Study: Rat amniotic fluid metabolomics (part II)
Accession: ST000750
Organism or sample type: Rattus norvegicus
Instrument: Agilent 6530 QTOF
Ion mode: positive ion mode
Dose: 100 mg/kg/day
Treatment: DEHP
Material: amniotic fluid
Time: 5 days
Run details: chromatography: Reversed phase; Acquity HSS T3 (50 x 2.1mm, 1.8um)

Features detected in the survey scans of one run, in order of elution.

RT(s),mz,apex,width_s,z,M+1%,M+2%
1138,265.178,4.7e3,8,1,19,-
1138,315.157,2.6e3,4,-,-,-
1138,142.034,2.9e3,5,-,-,-
1139,97.970,4.6e3,11,-,-,-
1139,140.962,2.4e3,15,-,-,-
1141,156.992,2.1e3,4,-,-,-
1141,347.185,2.3e3,5,1,23,66
1144,343.296,6.2e3,5,1,30,-
1144,365.277,3.5e3,6,1,30,-
1144,140.989,4.2e3,6,-,-,-
1146,265.169,4.1e3,5,-,-,-
1147,144.586,1.2e4,5,-,-,-
1147,145.086,3.2e3,5,-,-,-
1147,174.104,2.7e3,5,2,31,-
1147,223.206,1.2e4,5,-,-,-
1147,135.117,7.0e3,5,1,16,-
1147,153.591,5.9e3,6,2,24,-
1147,153.127,5.2e3,5,1,20,-
1149,139.973,2.1e3,15,-,-,-
1149,142.970,5.1e3,34,-,-,-
1150,151.036,2.5e3,41,-,-,-
1151,297.173,2.4e3,5,-,-,-
1152,233.190,3.5e3,4,1,23,-
1152,142.033,2.9e3,8,-,-,-
1152,253.174,2.0e3,9,-,-,-
1153,143.033,2.3e3,7,-,-,-
1155,299.162,4.7e3,5,1,25,-
1155,200.025,2.9e3,168,-,-,-
1158,273.182,6.2e3,7,1,18,-
1161,293.207,4.2e3,6,-,-,-
1162,235.167,2.2e3,11,-,-,-
1163,309.207,6.6e3,5,1,21,12
1163,194.594,2.1e3,5,-,-,-
1166,144.985,3.1e3,6,-,-,-
1166,275.645,5.2e3,5,2,33,-
1166,534.317,2.1e3,5,1,30,-
1167,512.336,7.0e3,5,1,30,-
1167,140.962,2.6e3,18,-,-,-
1167,307.097,3.2e3,5,-,-,-
1169,139.970,2.2e3,9,-,-,-
1169,726.787,2.4e3,6,-,-,-
1170,726.587,2.3e3,6,-,-,-
1171,273.183,9.5e3,5,1,18,-
1172,142.970,4.8e3,12,-,-,-
1172,267.192,3.0e3,10,-,-,-
1172,251.199,3.0e3,4,-,-,-
1172,289.178,4.1e3,6,1,22,-
1173,606.333,9.3e3,5,1,35,11
1173,597.327,2.6e3,5,1,40,-
1173,151.039,1.9e3,7,-,-,-
1174,293.207,3.4e3,7,-,-,-
1175,384.218,2.2e3,5,-,-,-
1175,325.201,2.7e3,3,-,-,-
1177,86.960,2.0e3,131,-,-,-
1177,583.256,7.1e3,5,1,37,-
1177,185.589,4.2e3,5,-,-,-
1177,393.162,3.4e3,4,-,-,-
1177,194.595,2.7e3,6,-,-,-
1177,178.582,2.3e3,5,-,-,-
1178,277.185,2.5e3,6,-,-,-
1178,613.268,3.2e3,6,1,47,14
1178,332.330,2.5e3,6,-,-,-
1179,142.970,4.7e3,6,-,-,-
1179,144.983,3.3e3,62,-,-,-
1179,479.336,2.9e3,5,1,36,-
1179,156.991,2.6e3,10,-,-,-
1179,347.177,2.5e3,3,-,-,-
1179,501.318,3.7e3,5,1,40,-
1179,319.224,2.0e3,26,1,27,-
1179,139.970,1.9e3,4,-,-,-
1180,140.962,2.8e3,12,-,-,-
1180,337.234,7.7e3,6,1,22,-
1181,380.331,2.5e3,5,1,28,-
1182,140.994,5.0e3,50,-,-,-
1182,329.317,2.1e3,6,1,34,-
1182,325.200,3.0e3,5,-,-,-
1182,249.181,2.0e3,18,-,-,-
1183,178.092,6.2e3,4,-,-,-
1184,258.279,6.6e3,5,1,18,-
1184,349.060,3.5e3,4,-,-,-
1185,143.031,2.8e3,101,-,-,-
1187,156.989,2.3e3,6,-,-,-
1187,139.970,2.1e3,6,-,-,-
1187,253.180,2.0e3,3,-,-,-
1187,142.034,2.8e3,7,-,-,-
1188,333.175,2.0e3,4,-,-,-
1189,159.073,2.5e3,4,-,-,-
1190,179.589,1.1e4,5,2,31,-
1190,296.222,2.5e3,6,-,-,-
1190,57.071,2.3e3,4,-,-,-
1190,358.170,4.0e3,5,-,-,-
1190,363.152,3.9e3,4,-,-,-
1190,317.147,3.6e3,4,1,24,-
1190,140.069,2.4e3,59,-,-,-
1191,337.235,7.6e3,6,1,19,-
1191,298.134,1.9e3,6,-,-,-
1192,211.103,2.7e3,6,-,-,-
1192,797.489,2.1e3,4,1,64,-
1192,252.127,1.1e4,5,-,-,-
1192,299.122,4.4e3,5,-,-,-
1192,257.108,3.2e3,7,-,-,-
1192,311.131,2.4e3,3,-,-,-
1193,691.445,6.5e3,4,1,46,14
1193,335.225,2.6e3,11,-,-,-
1193,151.038,2.2e3,5,-,-,-
1193,561.291,2.2e3,6,-,-,-
1193,301.180,1.0e4,7,2,29,-
1193,520.838,7.2e3,4,2,74,-
1193,463.341,7.2e3,4,1,30,-
1193,445.331,6.9e3,5,1,33,-
1193,961.699,4.1e3,3,1,77,-
1193,740.497,2.6e3,3,2,85,-
1193,774.490,2.5e3,3,2,118,-
1193,521.982,2.3e3,3,3,122,-
1193,351.247,1.9e3,3,1,28,-
1194,597.331,1.0e4,6,1,52,19
1194,624.317,4.9e3,6,1,45,43
1194,622.302,4.6e3,5,-,-,-
1194,612.292,3.9e3,5,-,-,-
1194,519.308,3.8e3,6,1,40,-
1194,565.807,3.7e3,5,-,-,-
1194,526.409,3.7e3,4,1,37,-
1194,512.397,2.8e3,4,-,-,-
1194,569.300,2.5e3,5,1,40,-
1194,581.274,2.3e3,7,-,-,-
1194,596.305,2.1e3,7,-,-,-
1194,623.314,2.1e3,3,-,-,-
1194,743.506,2.0e3,4,2,77,-
1194,319.213,2.5e3,4,1,24,-
1196,143.029,2.0e3,6,-,-,-
1197,372.311,2.3e3,5,-,-,-
1197,923.012,2.1e3,129,-,-,-
1198,355.260,3.7e3,3,-,-,-
1198,373.277,2.3e3,4,1,32,-
1198,156.992,2.2e3,13,-,-,-
1199,381.262,5.5e3,5,1,34,-
1199,332.332,4.2e3,5,1,30,-
1200,655.277,2.6e3,5,1,38,-
1200,328.143,3.6e3,5,2,45,-
1201,140.962,2.8e3,21,-,-,-
1202,142.972,4.4e3,24,-,-,-
1203,200.026,2.4e3,4,-,-,-
1204,377.197,1.2e4,5,1,25,-
1204,228.589,7.7e3,4,2,33,-
1204,142.032,2.6e3,8,-,-,-
1204,415.147,1.9e3,6,-,-,-
1205,208.078,2.6e3,5,-,-,-
1205,185.101,2.5e3,6,2,34,-
1205,271.167,3.6e3,5,1,25,-
1206,301.143,4.6e3,5,1,27,-
1206,163.076,4.2e3,4,-,-,-
1206,250.188,2.5e3,6,-,-,-
1206,285.147,2.4e3,6,1,24,-
1206,317.174,2.2e3,5,-,-,-
1207,277.186,2.2e3,5,1,28,-
1209,381.262,7.3e3,5,1,29,-
1209,310.236,2.4e3,5,-,-,-
1210,425.288,3.6e3,5,-,-,-
1210,140.994,5.7e3,33,-,-,-
1211,200.024,2.6e3,101,-,-,-
1211,140.962,2.4e3,5,-,-,-
1212,573.174,3.4e3,5,1,45,14
1213,112.987,2.1e3,53,-,-,-
1216,156.989,3.0e3,24,-,-,-
1216,321.239,2.2e3,25,-,-,-
1217,267.198,2.3e3,4,-,-,-
1217,266.209,3.6e3,5,-,-,-
1218,265.180,2.0e3,5,-,-,-
1218,173.972,1.9e3,18,-,-,-
1219,291.194,1.9e3,8,-,-,-
1219,425.289,4.6e3,8,1,30,-
1219,255.195,3.3e3,5,1,18,-
1220,142.973,4.6e3,12,-,-,-
1220,325.180,2.2e3,5,1,25,-
1220,469.314,2.3e3,4,-,-,-
1221,267.193,2.8e3,16,-,-,-
1222,128.987,8.5e3,522,-,-,-
1222,332.332,5.3e3,7,1,30,-
1223,200.201,7.9e3,5,1,16,-
1223,129.027,4.1e3,180,-,-,-
1223,222.184,3.9e3,5,-,-,-
1224,143.031,2.9e3,53,-,-,-
1224,289.178,3.2e3,6,1,18,-
1227,144.983,3.5e3,24,-,-,-
1228,140.962,2.6e3,7,-,-,-
1228,398.327,2.5e3,8,-,-,-
1229,469.315,2.9e3,4,-,-,-
1229,191.055,6.4e3,7,2,20,-
1229,707.282,3.4e3,5,1,42,16
1230,343.156,6.3e3,9,1,32,-
1230,427.107,4.4e3,9,-,-,-
1230,211.568,9.9e3,7,2,24,-
1230,110.009,7.7e3,811,-,-,-
1230,388.213,2.5e3,8,-,-,-
1230,425.286,2.4e3,4,1,33,-
1231,329.174,2.2e3,5,-,-,-
1231,321.242,2.2e3,5,-,-,-
1231,188.919,1.9e3,51,-,-,-
1232,151.036,2.5e3,100,-,-,-
1233,282.279,2.8e3,5,-,-,-
